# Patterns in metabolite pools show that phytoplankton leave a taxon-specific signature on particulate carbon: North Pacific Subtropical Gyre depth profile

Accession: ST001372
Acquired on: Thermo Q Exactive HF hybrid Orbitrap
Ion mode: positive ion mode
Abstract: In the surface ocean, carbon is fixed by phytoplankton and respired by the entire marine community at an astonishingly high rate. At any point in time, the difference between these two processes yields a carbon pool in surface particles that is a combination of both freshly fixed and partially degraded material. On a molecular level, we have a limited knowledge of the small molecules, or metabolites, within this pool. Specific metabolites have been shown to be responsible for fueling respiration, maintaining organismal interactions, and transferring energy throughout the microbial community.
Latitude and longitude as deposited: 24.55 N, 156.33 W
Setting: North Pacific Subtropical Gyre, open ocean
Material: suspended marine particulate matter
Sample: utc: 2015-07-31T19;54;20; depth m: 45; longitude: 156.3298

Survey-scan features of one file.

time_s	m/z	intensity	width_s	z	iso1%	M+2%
734	156.991	8.4e4	6	-	-	-
735	577.411	1.1e5	4	2	62	-
736	115.060	4.7e4	8	-	-	-
737	115.059	5.4e4	14	-	-	-
738	271.275	3.4e5	3	1	16	-
739	156.991	8.3e4	3	-	-	-
740	195.550	4.0e4	7	-	-	-
740	100.113	4.6e5	625	-	-	-
740	208.575	3.6e5	14	2	21	-
740	199.181	3.0e5	15	1	12	-
740	187.126	2.5e5	14	1	9	-
740	198.185	2.1e5	14	1	10	17
740	169.141	1.4e5	41	1	10	-
740	180.073	1.3e5	18	2	13	-
740	188.563	8.9e4	3	-	-	-
740	196.550	5.4e4	16	-	-	-
740	309.131	4.7e4	7	-	-	-
740	199.054	4.5e4	20	-	-	-
740	182.027	4.2e4	20	-	-	-
740	158.097	4.2e4	6	-	-	-
740	274.090	4.1e4	3	2	30	-
741	215.090	1.3e5	23	-	-	-
741	95.050	1.0e5	29	-	-	-
741	228.232	9.5e4	18	1	17	-
741	216.096	8.4e4	5	-	-	-
741	186.185	9.9e4	20	-	-	-
741	179.064	5.0e4	14	-	-	-
741	216.094	5.3e4	6	-	-	-
741	180.022	4.6e4	302	-	-	-
743	140.011	8.8e4	466	-	-	-
744	284.295	8.9e4	3	1	17	-
744	156.991	8.6e4	7	-	-	-
744	108.023	4.9e4	131	-	-	-
744	212.986	8.0e4	346	-	-	-
744	188.564	6.4e4	16	-	-	-
745	606.432	1.5e5	4	2	55	-
746	214.986	5.3e4	309	-	-	-
746	211.988	5.4e4	300	-	-	-
747	215.980	2.6e5	423	-	-	-
747	115.059	5.2e4	10	-	-	-
748	156.991	8.5e4	2	-	-	-
752	115.060	5.3e4	11	-	-	-
753	635.453	1.3e5	5	2	67	-
753	94.547	1.1e5	421	-	-	-
753	216.096	6.4e4	13	-	-	-
754	115.060	6.1e4	7	-	-	-
754	554.176	7.1e4	3	1	41	27
755	95.044	2.0e5	468	-	-	-
757	156.991	8.1e4	5	-	-	-
759	115.059	5.7e4	16	-	-	-
762	664.474	1.1e5	5	2	73	-
763	655.961	4.0e4	3	2	70	-
765	384.347	2.0e5	3	1	25	-
765	338.342	1.3e5	3	1	22	-
766	216.095	4.9e4	13	-	-	-
766	156.991	7.5e4	6	-	-	-
770	693.495	1.3e5	4	2	73	-
770	684.982	4.0e4	4	2	63	-
774	205.017	2.1e5	288	-	-	-
774	115.059	6.2e4	7	-	-	-
775	216.096	4.6e4	15	-	-	-
777	115.060	6.0e4	8	-	-	-
778	722.516	1.2e5	4	2	81	-
778	371.316	8.4e4	3	1	26	-
778	156.991	7.2e4	5	-	-	-
780	123.046	9.1e4	5	-	-	-
781	156.991	6.9e4	2	-	-	-
781	115.060	5.6e4	10	-	-	-
781	216.095	4.7e4	19	-	-	-
783	156.991	7.1e4	2	-	-	-
784	751.537	1.0e5	4	2	82	-
786	123.046	7.6e4	47	-	-	-
786	156.991	6.7e4	5	-	-	-
791	780.558	1.1e5	4	2	74	-
791	628.195	6.8e4	3	1	61	31
794	156.991	6.6e4	18	-	-	-
795	216.096	5.1e4	22	-	-	-
795	115.059	5.8e4	25	-	-	-
797	809.579	9.3e4	5	1	45	-
798	810.081	7.8e4	4	2	53	-
804	838.600	8.3e4	5	2	83	-
809	216.096	4.2e4	3	-	-	-
809	867.621	5.4e4	5	2	102	-
811	216.095	4.3e4	10	-	-	-
812	115.060	6.0e4	29	-	-	-
812	419.316	4.6e4	9	-	-	-
817	435.411	7.7e4	3	1	30	-
819	111.021	2.2e5	87	-	-	-
820	216.096	4.2e4	13	-	-	-
821	156.991	5.8e4	3	-	-	-
823	702.214	6.1e4	3	1	58	41
825	156.991	5.6e4	62	-	-	-
825	115.059	6.1e4	32	-	-	-
825	216.095	4.2e4	25	-	-	-
831	662.149	4.1e4	4	-	-	-
832	123.046	5.7e4	11	-	-	-
834	448.351	4.9e4	192	-	-	-
835	531.408	1.0e5	3	1	30	-
836	216.096	4.6e4	28	-	-	-
837	115.060	5.8e4	25	-	-	-
844	115.059	6.3e4	28	-	-	-
847	368.425	1.5e5	5	1	26	-
848	123.046	4.6e4	19	-	-	-
851	776.233	4.7e4	2	1	67	45
852	435.411	4.6e5	3	1	16	6
852	436.414	8.8e4	3	-	-	-
852	453.421	9.7e4	3	1	31	-
852	434.404	4.1e4	3	-	-	-
859	536.166	9.1e4	3	1	42	25
860	216.095	4.4e4	3	-	-	-
860	123.046	4.1e4	8	-	-	-
865	216.095	4.7e4	10	-	-	-
867	543.544	1.1e5	4	1	33	-
867	559.518	8.7e4	5	1	35	-
867	582.594	6.7e4	5	1	40	-
867	216.096	4.4e4	10	-	-	-
868	92.037	8.8e4	393	-	-	-
869	115.060	6.1e4	32	-	-	-
876	216.096	4.6e4	3	-	-	-
881	216.096	4.4e4	5	-	-	-
887	115.059	6.7e4	27	-	-	-
887	610.185	6.0e4	3	1	47	34
888	565.567	6.4e5	6	1	39	7
889	571.575	9.6e4	5	1	39	-
889	95.061	7.9e4	466	-	-	-
890	587.549	8.0e4	7	1	42	-
890	610.625	5.6e4	6	-	-	-
893	216.095	4.2e4	7	-	-	-
895	216.095	4.0e4	11	-	-	-
896	663.454	3.1e5	3	1	45	10
896	680.480	1.2e5	3	1	43	11
896	708.512	1.1e5	3	1	49	12
904	192.062	1.4e5	453	-	-	-
904	216.096	4.8e4	10	-	-	-
908	111.021	1.4e5	10	-	-	-
908	593.599	1.5e5	7	1	41	8
911	216.096	4.5e4	7	-	-	-
913	178.123	3.9e4	576	-	-	-
914	216.096	3.9e4	12	-	-	-
915	111.021	1.1e5	4	-	-	-
920	111.021	1.1e5	3	-	-	-
923	111.021	1.0e5	2	-	-	-
924	216.095	4.1e4	18	-	-	-
924	111.021	1.1e5	3	-	-	-
926	216.095	4.5e4	27	-	-	-
942	111.021	9.3e4	2	-	-	-
948	111.021	9.2e4	7	-	-	-
949	216.096	5.5e4	18	-	-	-
956	216.096	4.8e4	6	-	-	-
956	118.068	5.6e4	89	-	-	-
960	131.035	3.9e4	3	-	-	-
962	131.035	4.2e4	15	-	-	-
962	354.932	3.9e4	541	-	-	-
991	184.030	4.0e4	301	-	-	-
1000	182.033	9.7e4	318	-	-	-
1008	102.128	6.5e4	198	-	-	-
1009	247.167	6.2e4	241	-	-	-
1019	123.092	7.6e4	197	1	8	-
1030	150.128	4.5e4	230	-	-	-
1033	104.107	9.0e4	80	-	-	-
1037	225.196	8.5e4	163	1	14	-
1050	94.066	2.2e5	433	1	6	-
1055	115.059	9.0e4	188	-	-	-
1055	94.546	1.5e5	32	-	-	-
1056	200.147	2.3e5	133	-	-	-
1056	131.035	6.2e4	32	-	-	-
1057	205.017	1.6e5	29	-	-	-
1058	115.060	7.8e4	186	-	-	-
1059	111.021	1.9e5	29	-	-	-
1059	309.131	6.2e4	54	-	-	-
1060	110.521	4.7e4	29	-	-	-
1061	112.018	7.0e4	29	-	-	-
1061	139.988	5.5e4	30	-	-	-
1063	115.557	1.1e5	219	-	-	-
1063	132.035	5.6e4	29	-	-	-
1064	132.531	2.0e5	29	-	-	-
1064	182.985	1.4e5	28	-	-	-
1066	131.534	4.9e5	29	-	-	-
1066	162.043	2.4e5	131	-	-	-
1067	181.015	8.2e4	30	-	-	-
1072	329.157	4.4e4	89	-	-	-
1073	210.088	4.2e4	99	-	-	-
1075	226.035	4.5e4	40	-	-	-
1077	387.199	7.1e4	80	1	19	-
1077	249.111	6.1e4	64	-	-	-
1077	445.241	4.8e4	74	-	-	-
1077	425.288	4.0e4	64	-	-	-
1077	144.982	5.5e5	365	-	-	-
1077	146.980	2.4e5	243	-	-	-
1078	182.112	4.7e4	2	-	-	-
1079	92.037	6.7e5	1	-	-	-
1079	173.082	5.8e4	1	-	-	-
1079	126.103	3.8e5	1	-	-	-
1079	112.087	3.2e5	1	-	-	-
1079	111.092	2.6e5	1	-	-	-
1079	99.092	1.0e5	3	-	-	-
1079	115.087	7.4e4	2	-	-	-
1079	128.082	7.4e4	1	-	-	-
1079	142.098	5.7e4	1	-	-	-
1080	126.094	1.0e5	2	-	-	-
